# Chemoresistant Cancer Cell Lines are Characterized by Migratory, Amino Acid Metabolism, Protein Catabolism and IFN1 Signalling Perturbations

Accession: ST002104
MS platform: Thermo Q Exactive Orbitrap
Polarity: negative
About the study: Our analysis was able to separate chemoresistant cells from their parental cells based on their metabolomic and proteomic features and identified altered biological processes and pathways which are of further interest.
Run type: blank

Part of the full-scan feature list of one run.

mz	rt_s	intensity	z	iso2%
502.887	970	5.0e5	-	-
773.429	971	8.8e5	-	-
794.101	972	8.4e5	-	-
706.798	972	8.2e5	-	-
719.426	973	8.5e5	-	-
776.815	974	7.1e5	-	-
834.243	974	6.1e5	-	-
255.232	974	5.3e5	-	-
241.921	975	8.3e5	-	-
1037.652	975	8.1e5	-	-
168.973	975	6.1e5	-	-
112.744	975	5.5e5	-	-
660.141	975	8.9e5	-	-
748.289	975	8.6e5	-	-
937.732	975	7.5e5	-	-
516.852	975	6.7e5	-	-
290.932	975	6.6e5	-	-
968.737	976	8.9e5	-	-
272.937	976	8.0e5	-	-
124.971	976	6.6e5	-	-
704.104	978	7.6e5	-	-
645.487	978	6.3e5	-	-
738.447	978	5.9e5	-	-
505.360	979	8.2e5	-	-
737.298	979	8.1e5	-	-
898.207	979	7.3e5	-	-
591.817	980	8.8e5	-	-
285.799	981	6.0e5	-	-
337.896	982	8.7e5	-	-
228.894	982	8.4e5	-	-
689.452	982	8.4e5	-	-
402.371	982	6.9e5	-	-
100.971	982	4.7e5	-	-
100.218	982	4.6e5	-	-
675.293	983	7.3e5	-	-
1160.630	983	7.2e5	-	-
451.328	983	6.7e5	-	-
421.878	983	6.2e5	-	-
216.830	983	5.5e5	-	-
703.459	983	4.1e5	-	-
602.305	984	7.3e5	-	-
400.781	984	7.2e5	-	-
261.917	984	6.5e5	-	-
188.911	984	6.4e5	-	-
480.853	984	6.3e5	-	-
198.865	984	5.8e5	-	-
163.994	984	5.4e5	-	-
269.927	984	8.7e5	-	-
228.913	984	7.9e5	-	-
845.226	985	8.9e5	-	-
642.324	985	8.7e5	-	-
379.387	985	8.3e5	-	-
294.876	986	6.9e5	-	-
760.093	986	6.3e5	-	-
666.154	987	8.9e5	-	-
272.906	987	8.5e5	-	-
831.769	987	8.3e5	-	-
421.378	987	8.1e5	-	-
502.886	987	7.7e5	-	-
335.397	987	7.3e5	-	-
100.997	987	5.0e5	-	-
337.897	988	6.5e5	-	-
188.967	989	6.5e5	-	-
294.958	989	5.2e5	-	-
680.808	990	7.9e5	-	-
362.890	990	5.5e5	-	-
611.324	991	8.5e5	-	-
754.416	991	7.9e5	-	-
513.328	991	7.1e5	-	-
692.832	991	5.3e5	-	-
750.260	992	7.8e5	-	-
241.921	992	4.5e5	-	-
150.962	993	7.0e5	-	-
729.469	993	6.4e5	-	-
285.799	993	5.4e5	-	-
547.350	993	5.4e5	-	-
140.972	993	4.3e5	-	-
505.361	994	7.7e5	-	-
168.973	994	6.0e5	-	-
162.937	994	4.1e5	-	-
485.352	994	8.3e5	-	-
294.876	994	6.7e5	-	-
608.851	994	4.9e5	-	-
706.298	995	5.3e5	-	-
227.201	995	3.8e5	-	-
100.974	996	5.1e5	-	-
92.067	996	4.7e5	-	-
724.771	997	7.9e5	-	-
188.910	997	6.9e5	-	-
421.378	997	6.1e5	-	-
418.903	998	8.9e5	-	-
580.814	998	8.6e5	-	-
387.693	998	8.3e5	-	-
228.901	998	6.7e5	-	-
335.398	998	4.6e5	-	-
432.870	999	8.2e5	-	-
315.901	999	5.9e5	-	-
278.797	1000	7.4e5	-	-
875.733	1000	6.8e5	-	-
379.387	1000	6.2e5	-	-
527.839	1000	5.6e5	-	-
92.068	1002	3.7e5	-	-
140.984	1003	3.9e5	-	-
326.406	1003	3.4e5	-	-
205.822	1003	5.1e5	-	-
774.749	1003	4.7e5	-	-
380.889	1005	5.2e5	-	-
390.878	1005	5.1e5	-	-
228.968	1007	5.8e5	-	-
611.323	1007	4.3e5	-	-
739.761	1008	7.9e5	-	-
789.401	1008	7.6e5	-	-
285.799	1008	4.4e5	-	-
608.850	1008	3.9e5	-	-
950.685	1009	6.6e5	-	-
188.953	1009	6.3e5	-	-
100.975	1010	4.1e5	-	-
505.360	1010	3.3e5	-	-
485.350	1011	3.2e5	-	-
853.752	1013	5.0e5	-	-
315.902	1013	2.9e5	-	-
754.081	1013	5.8e5	-	-
100.993	1014	3.3e5	-	-
144.963	1014	2.8e5	-	-
292.750	1015	3.7e5	-	-
222.914	1015	2.4e5	-	-
162.982	1016	3.0e5	-	-
474.360	1018	4.3e5	-	-
294.869	1019	4.2e5	-	-
228.908	1020	6.8e5	-	-
188.907	1020	6.1e5	-	-
188.967	1020	5.1e5	-	-
100.972	1020	4.9e5	-	-
162.934	1020	3.9e5	-	-
315.401	1020	3.6e5	-	-
323.874	1023	4.3e5	-	-
356.859	1023	2.6e5	-	-
249.781	1023	3.1e5	-	-
156.943	1024	3.3e5	-	-
208.833	1024	2.5e5	-	-
290.869	1024	1.7e5	-	-
228.979	1025	3.1e5	-	-
308.864	1025	2.4e5	-	-
242.892	1025	1.8e5	-	-
283.801	1026	2.4e5	-	-
220.902	1027	5.4e5	-	-
303.765	1027	4.7e5	-	-
292.784	1027	1.9e5	-	-
203.854	1028	3.0e5	-	-
100.997	1028	2.9e5	-	-
203.867	1028	2.8e5	-	-
219.175	1028	2.3e5	-	-
122.982	1028	1.7e5	-	-
134.884	1028	1.7e5	-	-
123.898	1028	1.2e5	-	-
222.914	1029	2.7e5	-	-
160.849	1029	2.2e5	-	-
221.811	1029	2.1e5	-	-
374.835	1029	1.8e5	-	-
376.856	1029	1.6e5	-	-
202.900	1030	3.4e5	-	-
301.767	1030	2.9e5	-	-
202.153	1030	2.3e5	-	-
221.789	1030	1.9e5	-	-
105.939	1030	1.3e5	-	-
136.928	1031	1.8e5	-	-
272.906	1031	1.4e5	-	-
114.916	1031	1.3e5	-	-
206.836	1032	5.9e5	-	-
146.986	1032	1.3e5	-	-
305.763	1033	2.6e5	-	-
470.631	1033	2.1e5	-	-
401.663	1033	7.1e5	-	-
474.627	1033	5.3e5	-	-
303.730	1033	4.9e5	-	-
472.630	1033	4.7e5	-	-
95.980	1033	2.0e5	-	-
204.898	1033	1.8e5	-	-
307.726	1033	1.6e5	-	-
168.973	1033	1.5e5	-	-
760.749	1033	1.4e5	-	-
114.887	1033	1.3e5	-	-
117.019	1034	1.3e5	-	-
124.905	1034	1.3e5	-	-
262.907	1035	1.7e5	-	-
247.783	1036	1.8e5	-	-
198.920	1036	1.6e5	-	-
154.930	1036	1.5e5	-	-
176.817	1036	1.2e5	-	-
143.107	1036	1.1e5	-	-
707.769	1037	1.7e5	-	-
897.705	1037	1.5e5	-	-
134.853	1037	1.3e5	-	-
92.067	1037	1.0e5	-	-
203.802	1038	1.7e5	-	-
326.866	1038	1.2e5	-	-
134.847	1038	1.1e5	-	-
222.803	1039	1.6e5	-	-
412.626	1039	1.3e5	-	-
132.852	1039	1.1e5	-	-
176.071	1040	1.1e5	-	-
305.728	1041	4.4e5	-	-
96.988	1041	3.4e5	-	-
205.816	1041	2.5e5	-	-
323.874	1041	1.4e5	-	-
118.901	1041	1.2e5	-	-
321.696	1042	4.5e5	-	-
313.733	1042	1.6e5	-	-
158.944	1042	1.3e5	-	-
98.967	1042	1.1e5	-	-
293.770	1043	3.2e5	-	-
301.732	1043	3.1e5	-	-
476.626	1043	2.7e5	-	-
338.652	1043	1.1e5	-	-
405.659	1044	4.0e5	-	-
399.665	1044	3.0e5	-	-
319.698	1044	2.2e5	-	-
287.797	1044	1.5e5	-	-
374.835	1045	1.3e5	-	-
206.046	1045	1.1e5	-	-
323.694	1046	4.3e5	-	-
318.724	1046	3.0e5	-	-
180.918	1046	1.0e5	-	-
96.977	1047	1.8e5	-	-
119.943	1047	1.3e5	-	-
300.758	1048	4.1e5	-	-
389.691	1048	3.1e5	-	-
325.691	1048	2.6e5	-	-
218.828	1048	2.1e5	-	-
276.713	1048	2.0e5	-	-
144.981	1048	1.5e5	-	-
157.123	1048	1.4e5	-	-
318.689	1048	1.3e5	-	-
613.799	1048	1.1e5	-	-
599.829	1048	1.0e5	-	-
376.856	1049	2.8e5	-	-
791.744	1049	1.6e5	-	-
412.592	1049	1.1e5	-	-
430.837	1050	2.0e5	-	-
685.782	1050	1.7e5	-	-
206.827	1050	1.0e5	-	-
364.875	1051	2.0e5	-	-
338.714	1051	1.2e5	-	-
340.711	1051	1.0e5	-	-
165.019	1051	1.0e5	-	-
115.003	1051	1.0e5	-	-
473.819	1052	1.8e5	-	-
483.820	1052	1.1e5	-	-
169.098	1052	1.1e5	-	-
420.838	1053	2.2e5	-	-
269.745	1053	1.6e5	-	-
299.764	1053	1.4e5	-	-
387.851	1054	2.1e5	-	-
357.858	1054	1.4e5	-	-
203.819	1054	1.9e5	-	-
388.850	1054	1.2e5	-	-
335.899	1054	1.2e5	-	-
431.837	1054	1.2e5	-	-
235.170	1054	1.0e5	-	-
429.838	1055	2.4e5	-	-
377.855	1055	1.7e5	-	-
353.888	1055	1.1e5	-	-
417.856	1056	1.7e5	-	-
368.854	1056	1.1e5	-	-
114.893	1056	1.0e5	-	-
118.933	1057	3.5e5	-	-
334.871	1058	1.4e5	-	-
397.859	1059	2.1e5	-	-
323.874	1059	2.1e5	-	-
291.895	1059	1.5e5	-	-
240.753	1059	1.2e5	-	-
373.884	1059	1.2e5	-	-
223.810	1059	1.2e5	-	-
437.827	1059	1.0e5	-	-
295.768	1060	5.4e5	-	-
338.652	1060	2.1e5	-	-
293.175	1061	2.9e5	-	-
458.809	1061	1.8e5	-	-
440.808	1061	1.7e5	-	-
262.907	1061	1.4e5	-	-
324.873	1061	1.3e5	-	-
143.919	1061	1.0e5	-	-
172.957	1062	3.7e5	-	-
205.852	1062	3.6e5	-	-
194.834	1062	3.5e5	-	-
428.560	1062	2.8e5	-	-
356.860	1062	2.3e5	-	-
205.796	1062	2.1e5	-	-
203.799	1062	1.7e5	-	-
204.898	1062	1.2e5	-	-
114.887	1062	1.1e5	-	-
312.696	1063	7.1e5	-	-
256.236	1063	2.0e5	-	-
205.806	1063	1.5e5	-	-
200.917	1063	1.1e5	-	-
180.813	1063	1.0e5	-	-
314.694	1064	7.4e5	-	-
430.558	1064	3.9e5	-	-
310.698	1064	3.7e5	-	-
141.920	1064	2.6e5	-	-
278.711	1064	1.9e5	-	-
386.698	1064	1.8e5	-	-
205.864	1064	1.7e5	-	-
314.873	1064	1.7e5	-	-
203.865	1064	1.6e5	-	-
384.845	1064	1.2e5	-	-
140.917	1065	1.5e5	-	-
344.877	1065	1.4e5	-	-
460.807	1065	1.4e5	-	-
308.864	1065	1.3e5	-	-
163.882	1065	1.1e5	-	-
408.854	1066	1.6e5	-	-
375.868	1066	1.5e5	-	-
161.884	1068	5.0e5	-	-
526.458	1068	3.7e5	-	-
192.879	1068	3.0e5	-	-
522.805	1068	2.0e5	-	-
174.912	1069	3.8e5	-	-
628.769	1069	1.5e5	-	-
392.835	1069	1.2e5	-	-
98.934	1070	8.4e5	-	-
232.787	1070	1.6e5	-	-
259.782	1070	1.5e5	-	-
139.917	1070	1.4e5	-	-
396.657	1070	1.2e5	-	-
177.092	1070	1.1e5	-	-
115.003	1070	1.1e5	-	-
336.654	1071	7.3e5	-	-
159.887	1071	7.2e5	-	-
528.456	1071	6.3e5	-	-
416.841	1071	5.4e5	-	-
196.832	1071	4.0e5	-	-
432.555	1071	3.6e5	-	-
534.448	1071	3.5e5	-	-
198.829	1071	1.8e5	-	-
141.949	1071	1.5e5	-	-
294.730	1071	1.5e5	-	-
296.728	1071	1.3e5	-	-
220.790	1071	1.2e5	-	-
257.784	1071	1.1e5	-	-
514.328	1072	7.6e5	1	-
530.453	1072	7.4e5	-	-
434.553	1072	2.1e5	-	-
456.833	1072	2.1e5	-	-
500.821	1072	1.7e5	-	-
214.786	1072	1.1e5	-	-
532.451	1073	5.8e5	-	-
227.201	1073	5.0e5	-	-
316.691	1073	3.9e5	-	-
194.876	1073	2.5e5	-	-
139.950	1073	1.9e5	-	-
251.780	1073	1.8e5	-	-
628.354	1073	1.1e5	-	-
255.232	1074	7.5e5	-	-
90.971	1074	2.6e5	-	-
355.872	1074	2.4e5	-	-
363.859	1074	2.0e5	-	-
412.626	1074	1.3e5	-	-
128.035	1074	1.3e5	-	-
407.656	1074	1.2e5	-	-
198.920	1074	1.1e5	-	-
133.014	1074	1.1e5	-	-
225.149	1074	1.0e5	-	-
426.562	1074	1.0e5	-	-
169.098	1074	1.0e5	-	-
384.699	1075	1.8e5	-	-
299.763	1075	1.3e5	-	-
244.905	1076	7.4e5	-	-
310.877	1076	7.0e5	-	-
350.869	1076	4.0e5	-	-
388.851	1076	1.7e5	-	-
538.779	1076	1.4e5	-	-
252.890	1076	1.1e5	-	-
432.814	1076	3.4e5	-	-
203.797	1076	1.3e5	-	-
302.847	1076	1.0e5	-	-
288.895	1077	1.9e5	-	-
516.796	1077	1.5e5	-	-
532.770	1077	1.3e5	-	-
112.985	1078	1.2e5	-	-
326.851	1079	4.5e5	-	-
366.843	1079	2.7e5	-	-
554.753	1079	1.3e5	-	-
206.911	1080	1.1e5	-	-
448.788	1081	3.0e5	-	-
570.726	1081	1.1e5	-	-
188.829	1081	1.0e5	-	-
176.911	1082	2.0e5	-	-
382.818	1082	1.9e5	-	-
178.934	1082	1.6e5	-	-
426.806	1083	1.3e5	-	-
304.869	1084	2.8e5	-	-
260.879	1085	5.4e5	-	-
297.766	1085	3.8e5	-	-
464.762	1085	2.6e5	-	-
205.865	1085	2.6e5	-	-
203.867	1085	2.1e5	-	-
203.808	1085	2.0e5	-	-
205.806	1085	1.9e5	-	-
407.657	1085	1.2e5	-	-
